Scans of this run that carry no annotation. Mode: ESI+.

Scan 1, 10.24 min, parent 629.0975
weak (0-10%): 117.0960, 175.1377, 313.2023, 331.2130, 380.2486, 409.2702, 438.2911, 448.3006, 467.3114, 467.8138, 496.3333, 505.3358, 564.3825
medium (10-40%): 389.2531, 447.2941, 563.3766, 621.4187
strong (40-100%): 629.0980

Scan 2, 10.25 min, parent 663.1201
weak (0-10%): 117.0954, 175.1374, 389.2543, 402.2619, 409.2710, 431.2839, 433.2798, 438.2915, 447.2939, 460.3035, 489.3242, 491.3216, 505.3369, 549.3624, 563.3781, 607.4050, 621.4186
strong (40-100%): 663.1208

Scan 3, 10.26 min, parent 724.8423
medium (10-40%): 87.0502, 115.0799, 389.2534, 419.2635, 563.3783, 681.4417, 722.1550
strong (40-100%): 99.0860, 117.0962, 157.1267, 175.1371, 233.1790, 447.2952, 505.3367, 621.4214, 679.4631, 721.4860, 721.8221

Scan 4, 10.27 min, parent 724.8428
medium (10-40%): 115.0806, 439.2820, 449.2760, 563.3779, 621.4199, 681.4405, 721.8208, 722.1564
strong (40-100%): 99.0864, 117.0968, 157.1270, 175.1379, 233.1785, 389.2543, 447.2957, 505.3361, 679.4630, 721.4875

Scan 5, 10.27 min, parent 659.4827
strong (40-100%): 117.0964, 175.1381, 375.2386, 389.2542, 402.2625, 409.2702, 431.2828, 433.2798, 438.2935, 447.2956, 460.3054, 489.3227, 491.3217, 505.3368, 549.3644, 563.3798, 607.4062, 621.4196

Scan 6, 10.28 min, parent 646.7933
medium (10-40%): 233.1782, 313.2016, 380.2501, 525.3560
strong (40-100%): 117.0962, 175.1381, 389.2531, 409.2715, 438.2927, 447.2953, 467.3123, 496.3341, 505.3386, 563.3795, 621.4213, 643.4395, 643.7762, 644.1083

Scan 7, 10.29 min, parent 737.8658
strong (40-100%): 99.0854, 117.0963, 175.1372, 233.1784, 389.2538, 409.2687, 432.2755, 447.2948, 461.2945, 490.3139, 505.3372, 519.3353, 563.3776, 621.4197, 679.4614, 735.4912, 735.8272, 736.1622

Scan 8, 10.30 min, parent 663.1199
weak (0-10%): 117.0963, 375.2372, 389.2535, 402.2616, 409.2710, 431.2823, 433.2803, 438.2891, 447.2943, 460.3032, 489.3240, 491.3206, 505.3370, 549.3631, 563.3778, 607.4039, 621.4192
strong (40-100%): 663.1201

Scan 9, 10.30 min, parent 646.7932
medium (10-40%): 175.1371, 313.2025, 331.2126, 438.7906, 496.3327, 525.3534, 622.4232, 643.7765
strong (40-100%): 117.0962, 380.2497, 389.2539, 409.2720, 438.2910, 447.2954, 467.3114, 505.3371, 563.3788, 621.4199

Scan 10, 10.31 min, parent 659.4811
strong (40-100%): 117.0962, 175.1372, 375.2374, 389.2546, 402.2634, 409.2691, 431.2841, 433.2808, 438.2916, 447.2944, 460.3047, 489.3260, 491.3233, 505.3361, 549.3626, 563.3780, 607.4044, 621.4191

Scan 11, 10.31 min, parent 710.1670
strong (40-100%): 115.0805, 117.0962, 157.1278, 175.1376, 388.2473, 389.2561, 405.2492, 409.2702, 446.2893, 447.2953, 505.3360, 563.3785, 621.4183, 637.4181, 679.4603, 695.4546, 707.1456, 707.4803

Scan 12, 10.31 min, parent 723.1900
strong (40-100%): 117.0962, 157.1270, 175.1375, 389.2538, 409.2683, 438.2897, 439.2826, 447.2950, 468.3026, 497.3234, 505.3350, 563.3780, 621.4207, 679.4610, 681.4434, 720.8173, 721.1511, 721.4853

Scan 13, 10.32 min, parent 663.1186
weak (0-10%): 117.0961, 375.2375, 389.2527, 402.2617, 431.2813, 433.2787, 438.2895, 447.2940, 460.3032, 467.3110, 489.3221, 491.3204, 505.3358, 549.3621, 563.3766, 607.4034, 621.4192
strong (40-100%): 663.1199

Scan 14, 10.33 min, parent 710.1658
strong (40-100%): 99.0856, 117.0963, 157.1275, 175.1376, 233.1784, 389.2524, 405.2500, 446.2884, 447.2953, 475.3074, 504.3276, 505.3348, 563.3770, 579.3725, 621.4185, 637.4132, 679.4608, 695.4559

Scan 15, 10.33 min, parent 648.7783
weak (0-10%): 117.0960, 175.1371, 313.2022, 438.7923, 467.8134, 496.3318, 525.3533, 622.4233
medium (10-40%): 380.2495, 389.2537, 409.2698, 438.2894, 447.2955, 467.3120, 505.3360, 563.3772, 621.4191
strong (40-100%): 648.7787

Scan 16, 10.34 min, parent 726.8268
weak (0-10%): 117.0958, 175.1371, 389.2523, 409.2687, 410.2606, 438.2892, 439.2812, 447.2944, 467.3093, 468.3018, 497.3224, 505.3348, 526.3422, 563.3765, 621.4190, 679.4618, 681.4429
strong (40-100%): 726.8280

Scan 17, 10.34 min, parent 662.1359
strong (40-100%): 117.0962, 175.1378, 375.2384, 389.2541, 402.2605, 431.2811, 433.2792, 438.2896, 447.2947, 460.3026, 467.3094, 489.3232, 491.3204, 505.3350, 549.3613, 563.3781, 607.4038, 621.4170

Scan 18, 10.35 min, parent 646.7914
medium (10-40%): 175.1373, 313.2001, 331.2107, 380.2477, 409.7714, 438.7903, 496.3324, 525.3552, 622.4210
strong (40-100%): 117.0959, 389.2531, 409.2694, 438.2914, 447.2942, 467.3107, 505.3357, 563.3771, 621.4188

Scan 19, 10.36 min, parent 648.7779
weak (0-10%): 117.0958, 175.1376, 313.2018, 380.2487, 438.7916, 467.8134, 496.3322, 525.3522, 622.4228
medium (10-40%): 389.2530, 409.2698, 438.2910, 447.2937, 467.3112, 505.3358, 563.3773, 621.4178
strong (40-100%): 648.7789

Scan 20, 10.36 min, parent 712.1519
weak (0-10%): 117.0963, 175.1380, 388.2467, 389.2529, 409.2698, 417.2668, 438.2904, 446.2872, 447.2941, 467.3116, 475.3074, 504.3288, 505.3344, 563.3764, 621.4171, 679.4596, 695.4558
strong (40-100%): 712.1528

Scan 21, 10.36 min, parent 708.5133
strong (40-100%): 99.0858, 117.0958, 175.1367, 233.1784, 389.2518, 405.2484, 417.2647, 438.2900, 446.2872, 447.2934, 463.2899, 475.3083, 504.3275, 505.3366, 563.3765, 621.4172, 679.4608, 695.4567

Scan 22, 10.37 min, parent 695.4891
strong (40-100%): 117.0962, 175.1373, 389.2527, 395.2542, 419.2630, 424.2737, 438.2894, 447.2940, 453.2962, 477.3046, 505.3360, 535.3473, 563.3768, 593.3853, 621.4187, 651.4286, 679.4603, 692.4713

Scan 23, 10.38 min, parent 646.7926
medium (10-40%): 175.1371, 313.2015, 380.2491, 409.7718, 438.7930, 496.3328, 525.3521, 564.3815, 622.4222
strong (40-100%): 117.0961, 389.2531, 409.2700, 438.2906, 447.2944, 467.3117, 505.3360, 563.3771, 621.4189

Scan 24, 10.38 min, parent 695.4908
strong (40-100%): 117.0959, 157.1269, 175.1375, 233.1793, 389.2521, 419.2612, 424.2754, 447.2950, 453.2963, 477.3041, 482.3175, 505.3354, 535.3466, 563.3776, 593.3869, 621.4202, 651.4297, 679.4601

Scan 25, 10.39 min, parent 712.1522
weak (0-10%): 117.0958, 175.1372, 389.2540, 409.2689, 417.2674, 438.2907, 446.2876, 447.2947, 467.3124, 475.3095, 504.3290, 505.3353, 533.3488, 563.3772, 621.4195, 679.4604, 695.4544
strong (40-100%): 712.1533

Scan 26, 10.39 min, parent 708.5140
strong (40-100%): 117.0962, 175.1370, 233.1783, 389.2518, 409.2698, 417.2680, 438.2910, 446.2875, 447.2950, 463.2884, 475.3077, 504.3303, 505.3348, 533.3506, 563.3771, 621.4185, 679.4595, 695.4562

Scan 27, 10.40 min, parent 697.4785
weak (0-10%): 117.0960, 389.2523, 395.2545, 419.2647, 424.2756, 438.2898, 447.2947, 453.2952, 467.3123, 477.3056, 482.3156, 505.3366, 511.3384, 563.3785, 621.4189, 651.4302, 679.4624
strong (40-100%): 697.4776

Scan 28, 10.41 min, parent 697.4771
weak (0-10%): 117.0962, 389.2543, 395.2539, 409.2701, 419.2642, 424.2753, 438.2911, 447.2953, 453.2968, 467.3120, 477.3056, 482.3174, 505.3366, 511.3391, 563.3786, 621.4208, 679.4619
strong (40-100%): 697.4783

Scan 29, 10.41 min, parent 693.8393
strong (40-100%): 117.0963, 175.1372, 389.2525, 395.2536, 409.2715, 419.2639, 424.2767, 438.2903, 447.2959, 453.2961, 477.3067, 482.3181, 505.3374, 535.3467, 563.3776, 621.4193, 651.4313, 679.4617

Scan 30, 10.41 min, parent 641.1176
medium (10-40%): 115.0806, 157.1271, 233.1791, 313.2009, 331.2119, 380.2502, 467.3123, 496.3315, 564.3851
strong (40-100%): 117.0964, 175.1372, 389.2538, 409.2712, 438.2913, 447.2957, 505.3377, 563.3797, 621.4197

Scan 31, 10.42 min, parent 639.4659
medium (10-40%): 115.0793, 233.1791, 313.2016, 331.2110, 351.2282, 380.2491, 496.3327
strong (40-100%): 117.0963, 157.1267, 175.1379, 389.2536, 409.2719, 438.2929, 447.2967, 467.3118, 505.3362, 563.3807, 621.4200

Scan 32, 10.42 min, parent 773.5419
medium (10-40%): 115.0801, 133.0919, 233.1792, 438.2936, 447.2968, 454.2879, 505.3409, 570.3685, 621.4194, 679.4609, 737.5067, 769.4958, 770.5154
strong (40-100%): 99.0858, 117.0961, 157.1268, 175.1378, 770.1851

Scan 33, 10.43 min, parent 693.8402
strong (40-100%): 117.0962, 175.1375, 389.2543, 409.2707, 419.2643, 424.2756, 438.2912, 447.2954, 453.2962, 477.3059, 482.3177, 505.3368, 511.3394, 563.3778, 593.3891, 621.4189, 651.4317, 679.4624

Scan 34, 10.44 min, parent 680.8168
strong (40-100%): 117.0956, 175.1375, 389.2538, 433.2808, 447.2933, 491.3214, 505.3360, 563.3766, 607.4028, 621.4190, 665.4479, 677.4595, 677.7119, 677.7956, 678.1288, 678.4572, 678.6995, 678.9515

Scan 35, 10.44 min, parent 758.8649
medium (10-40%): 99.0858, 115.0799, 133.0903, 233.1790, 389.2548, 447.2956, 505.3373, 563.3782, 621.4224, 679.4637, 753.5018, 755.1743, 756.1817
strong (40-100%): 117.0962, 157.1265, 175.1376, 755.5099, 755.8425

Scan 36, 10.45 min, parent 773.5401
medium (10-40%): 389.2542, 483.3085, 512.3283, 563.3778, 653.4099, 711.4532, 769.4958
strong (40-100%): 99.0862, 115.0808, 117.0955, 157.1282, 175.1374, 233.1775, 447.2939, 505.3376, 621.4177, 679.4617, 737.4989

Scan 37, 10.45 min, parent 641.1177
medium (10-40%): 99.0858, 157.1275, 186.1279, 233.1785, 313.2021, 331.2124, 380.2489, 467.3110, 496.3321
strong (40-100%): 117.0963, 175.1377, 389.2545, 409.2716, 438.2927, 447.2948, 505.3373, 563.3785, 621.4193

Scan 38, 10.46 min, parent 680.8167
strong (40-100%): 117.0962, 175.1380, 389.2547, 431.2810, 433.2790, 447.2949, 460.3035, 489.3224, 491.3191, 505.3381, 549.3644, 563.3773, 607.4045, 621.4198, 665.4467, 677.4578, 677.7124, 678.4537

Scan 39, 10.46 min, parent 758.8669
medium (10-40%): 99.0870, 133.0905, 186.1291, 233.1788, 389.2531, 505.3369, 519.3356, 563.3787, 621.4185, 737.5060
strong (40-100%): 115.0809, 117.0963, 157.1273, 175.1373, 447.2953, 679.4606, 755.5093, 755.8433

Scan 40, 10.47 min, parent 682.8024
weak (0-10%): 117.0961, 389.2557, 402.2614, 409.2695, 431.2817, 433.2800, 438.2911, 460.3057, 467.3128, 489.3255, 491.3204, 505.3363, 563.3782, 621.4207, 665.4448
medium (10-40%): 447.2951, 679.4604
strong (40-100%): 682.8026

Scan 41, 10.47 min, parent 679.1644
strong (40-100%): 117.0961, 175.1373, 375.2379, 389.2557, 409.2708, 431.2834, 433.2799, 438.2918, 447.2950, 460.3049, 489.3238, 491.3218, 505.3359, 549.3625, 563.3787, 621.4198, 665.4460, 677.4592

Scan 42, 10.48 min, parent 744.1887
medium (10-40%): 87.0500, 115.0807, 419.2612, 563.3796, 740.4968
strong (40-100%): 99.0853, 117.0959, 157.1263, 175.1369, 233.1789, 447.2957, 505.3363, 621.4204, 679.4621, 737.5057, 740.8315, 741.1696, 741.5031

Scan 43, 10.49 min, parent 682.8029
weak (0-10%): 117.0960, 389.2533, 402.2629, 409.2710, 431.2830, 433.2796, 460.3035, 467.3127, 489.3242, 491.3225, 505.3366, 563.3797, 607.4042, 621.4188, 665.4459
medium (10-40%): 447.2957, 679.4625
strong (40-100%): 682.8038

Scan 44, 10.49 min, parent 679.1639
strong (40-100%): 117.0962, 175.1382, 389.2532, 402.2634, 409.2710, 431.2835, 433.2798, 447.2953, 460.3054, 467.3129, 489.3236, 491.3230, 505.3374, 549.3646, 563.3785, 607.4030, 621.4199, 665.4485

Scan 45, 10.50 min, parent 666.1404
medium (10-40%): 157.1271, 175.1367, 233.1792, 380.2486, 467.3132, 496.3340, 663.7902
strong (40-100%): 117.0960, 389.2538, 409.2712, 438.2909, 447.2964, 505.3374, 563.3795, 621.4192, 662.7865, 663.1201, 663.4578

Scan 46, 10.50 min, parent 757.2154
strong (40-100%): 117.0960, 157.1266, 175.1373, 403.2538, 432.2731, 447.2957, 461.2940, 490.3146, 505.3378, 519.3361, 563.3766, 621.4197, 679.4619, 725.4711, 737.5029, 754.8408, 755.1749, 755.5098

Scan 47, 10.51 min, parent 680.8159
strong (40-100%): 117.0961, 175.1376, 375.2367, 389.2536, 402.2618, 409.2696, 431.2826, 433.2799, 447.2954, 460.3049, 489.3235, 491.3207, 505.3364, 549.3636, 563.3766, 607.4053, 621.4193, 665.4475

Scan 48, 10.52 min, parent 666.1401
medium (10-40%): 186.1285, 233.1785, 438.7924, 662.7857
strong (40-100%): 117.0961, 175.1376, 380.2500, 389.2541, 409.2710, 438.2905, 447.2961, 467.3114, 496.3332, 505.3358, 563.3781, 621.4199, 663.1200, 663.4547

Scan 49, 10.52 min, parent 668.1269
weak (0-10%): 175.1375, 409.7707, 438.7929, 467.8138, 525.3527, 666.4549
medium (10-40%): 117.0961, 380.2503, 389.2537, 409.2706, 438.2916, 447.2948, 467.3116, 496.3326, 505.3372, 563.3781, 621.4208
strong (40-100%): 668.1268

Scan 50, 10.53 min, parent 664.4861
medium (10-40%): 313.2017, 351.2285, 438.7943, 496.8337, 525.3541
strong (40-100%): 117.0963, 175.1371, 380.2493, 389.2533, 409.2703, 438.2913, 447.2962, 467.3119, 496.3324, 505.3371, 563.3780, 621.4188, 662.7870

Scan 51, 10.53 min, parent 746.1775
weak (0-10%): 99.0860, 157.1264, 175.1375, 410.2617, 438.2907, 439.2807, 447.2938, 467.3114, 468.3033, 497.3218, 505.3362, 555.3652, 621.4200, 679.4622, 737.5023, 739.4839
medium (10-40%): 117.0963
strong (40-100%): 746.1768

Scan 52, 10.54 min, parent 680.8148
strong (40-100%): 117.0958, 175.1370, 375.2374, 389.2534, 409.2702, 431.2817, 433.2784, 438.2903, 447.2953, 460.3034, 489.3235, 491.3196, 505.3355, 549.3619, 563.3763, 607.4031, 621.4194, 665.4451

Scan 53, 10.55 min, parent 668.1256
weak (0-10%): 175.1371, 351.2283, 438.7912, 467.8139, 496.8335, 525.3523
medium (10-40%): 117.0960, 380.2485, 389.2530, 409.2689, 438.2901, 447.2940, 467.3106, 496.3323, 505.3351, 563.3775, 621.4188
strong (40-100%): 668.1257

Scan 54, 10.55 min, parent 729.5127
strong (40-100%): 99.0861, 117.0958, 157.1261, 175.1371, 233.1783, 389.2542, 405.2478, 438.2913, 446.2864, 447.2939, 475.3074, 505.3369, 563.3767, 621.4194, 679.4598, 695.4567, 726.1579, 726.4929

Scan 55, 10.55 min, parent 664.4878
medium (10-40%): 186.1282, 313.2022, 409.7719, 467.8134, 525.3519, 554.3736
strong (40-100%): 117.0961, 175.1369, 380.2492, 389.2532, 409.2697, 438.2909, 447.2945, 467.3105, 496.3312, 505.3358, 563.3779, 621.4191

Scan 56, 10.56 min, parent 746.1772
weak (0-10%): 175.1369, 389.2519, 409.2708, 410.2595, 438.2886, 439.2811, 447.2948, 467.3098, 468.3016, 497.3232, 505.3365, 526.3422, 621.4186, 679.4612, 737.5010, 739.4828
medium (10-40%): 117.0965
strong (40-100%): 746.1757

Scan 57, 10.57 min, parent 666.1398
medium (10-40%): 186.1279, 233.1779, 313.2017, 380.2490, 438.7916, 525.3518, 622.4224
strong (40-100%): 117.0961, 175.1373, 389.2533, 409.2696, 438.2909, 447.2943, 467.3110, 496.3319, 505.3359, 563.3771, 621.4196

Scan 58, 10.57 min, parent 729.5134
strong (40-100%): 117.0961, 157.1264, 175.1368, 233.1783, 389.2528, 417.2684, 438.2910, 446.2890, 447.2959, 463.2906, 475.3097, 504.3299, 505.3362, 563.3764, 621.4194, 637.4153, 679.4601, 695.4543

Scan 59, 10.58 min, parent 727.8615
strong (40-100%): 117.0961, 157.1272, 175.1370, 233.1787, 389.2525, 405.2474, 417.2671, 446.2881, 447.2942, 467.3099, 475.3075, 504.3282, 505.3348, 563.3764, 621.4175, 637.4133, 679.4606, 725.4888

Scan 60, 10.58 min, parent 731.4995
weak (0-10%): 117.0961, 175.1376, 389.2540, 405.2480, 409.2705, 417.2659, 438.2896, 446.2878, 467.3101, 475.3075, 504.3291, 505.3353, 533.3501, 563.3766, 621.4202, 679.4625
medium (10-40%): 447.2952
strong (40-100%): 731.4998

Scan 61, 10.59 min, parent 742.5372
strong (40-100%): 99.0859, 117.0960, 157.1265, 175.1372, 389.2534, 439.2800, 447.2931, 467.3100, 468.3012, 497.3214, 505.3374, 526.3431, 621.4180, 679.4595, 716.4902, 737.5043, 739.4850, 740.4946

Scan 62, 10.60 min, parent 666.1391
medium (10-40%): 313.2003, 351.2281, 380.2488, 467.8133, 525.3527, 564.3810, 622.4231
strong (40-100%): 117.0959, 175.1371, 389.2527, 409.2701, 438.2902, 447.2943, 467.3107, 496.3314, 505.3362, 563.3767, 621.4191

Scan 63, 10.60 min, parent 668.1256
weak (0-10%): 117.0959, 175.1368, 351.2280, 380.2491, 409.7714, 438.7914, 467.8127, 496.3314, 525.3516
medium (10-40%): 389.2525, 409.2700, 438.2905, 447.2945, 467.3117, 505.3355, 563.3764, 621.4193
strong (40-100%): 668.1263

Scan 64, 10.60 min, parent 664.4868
medium (10-40%): 175.1371, 313.2018, 409.7709, 438.7926, 467.8125, 525.3527, 554.3727
strong (40-100%): 117.0962, 380.2488, 389.2536, 409.2701, 438.2911, 447.2946, 467.3119, 496.3318, 505.3362, 563.3771, 621.4190

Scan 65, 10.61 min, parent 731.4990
weak (0-10%): 117.0960, 175.1371, 388.2459, 389.2528, 409.2701, 417.2670, 438.2890, 446.2885, 447.2946, 463.2877, 467.3114, 475.3085, 504.3308, 505.3360, 563.3772, 621.4187, 679.4619
strong (40-100%): 731.5001

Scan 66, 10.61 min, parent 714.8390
strong (40-100%): 117.0957, 157.1268, 175.1372, 389.2527, 409.2706, 419.2623, 424.2760, 447.2938, 453.2952, 477.3031, 482.3146, 505.3355, 511.3372, 563.3764, 621.4190, 651.4290, 679.4601, 709.4732

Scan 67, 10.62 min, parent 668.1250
weak (0-10%): 117.0959, 175.1370, 313.2011, 380.2480, 438.7914, 467.8138, 496.8335, 525.3528
medium (10-40%): 389.2533, 409.2692, 438.2899, 447.2938, 467.3106, 496.3322, 505.3351, 563.3771, 621.4187
strong (40-100%): 668.1256

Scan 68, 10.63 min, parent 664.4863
medium (10-40%): 313.2017, 331.2116, 467.8131, 554.3738, 622.4234
strong (40-100%): 117.0959, 175.1368, 380.2481, 389.2529, 409.2694, 438.2906, 447.2947, 467.3103, 496.3330, 505.3367, 525.3518, 563.3766, 621.4182

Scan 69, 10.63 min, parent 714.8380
strong (40-100%): 117.0960, 175.1369, 389.2539, 409.2684, 419.2627, 438.2907, 447.2946, 453.2941, 467.3105, 477.3040, 482.3173, 505.3352, 563.3758, 593.3873, 621.4177, 651.4273, 679.4593, 709.4698

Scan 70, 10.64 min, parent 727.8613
strong (40-100%): 117.0958, 175.1371, 233.1786, 389.2538, 438.2899, 446.2890, 447.2954, 463.2902, 467.3118, 475.3073, 504.3286, 505.3350, 563.3759, 621.4191, 637.4143, 679.4605, 695.4573, 725.4889

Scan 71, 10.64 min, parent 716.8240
weak (0-10%): 117.0954, 389.2540, 395.2533, 409.2692, 419.2628, 424.2733, 438.2893, 447.2939, 453.2949, 467.3109, 482.3159, 505.3346, 511.3358, 563.3757, 621.4196, 679.4604, 709.4709
strong (40-100%): 716.8235

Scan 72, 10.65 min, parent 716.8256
weak (0-10%): 117.0962, 175.1375, 389.2536, 395.2551, 409.2687, 419.2650, 424.2755, 438.2922, 447.2960, 453.2977, 467.3112, 482.3165, 505.3371, 511.3380, 621.4207, 679.4603, 709.4726
strong (40-100%): 716.8252

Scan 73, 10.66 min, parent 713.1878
strong (40-100%): 117.0963, 175.1385, 389.2540, 395.2552, 409.2704, 419.2642, 424.2762, 438.2921, 447.2960, 453.2965, 482.3172, 505.3376, 511.3382, 563.3774, 621.4204, 651.4305, 679.4626, 709.4725

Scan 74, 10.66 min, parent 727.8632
strong (40-100%): 99.0861, 117.0966, 175.1373, 388.2467, 389.2527, 409.2709, 417.2683, 438.2912, 446.2892, 447.2960, 463.2892, 475.3088, 504.3312, 505.3369, 533.3525, 563.3797, 621.4211, 679.4630

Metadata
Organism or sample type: Mus musculus
Acquired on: impact
Study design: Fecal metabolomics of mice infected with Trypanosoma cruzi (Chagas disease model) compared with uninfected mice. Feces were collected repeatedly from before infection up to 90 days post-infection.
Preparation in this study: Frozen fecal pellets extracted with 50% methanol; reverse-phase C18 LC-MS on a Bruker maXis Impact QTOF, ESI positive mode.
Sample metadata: infection phase: post; treatment: Trypanosoma cruzi infection (CL+Luc); latitude and longitude as deposited: 32.84 N, 117.26 W; method: LC-MS C18 positive ESI, maXis Impact; extract: 50% methanol; health: Chagas disease (infected); material: feces; time: day 7 post-infection
Accession: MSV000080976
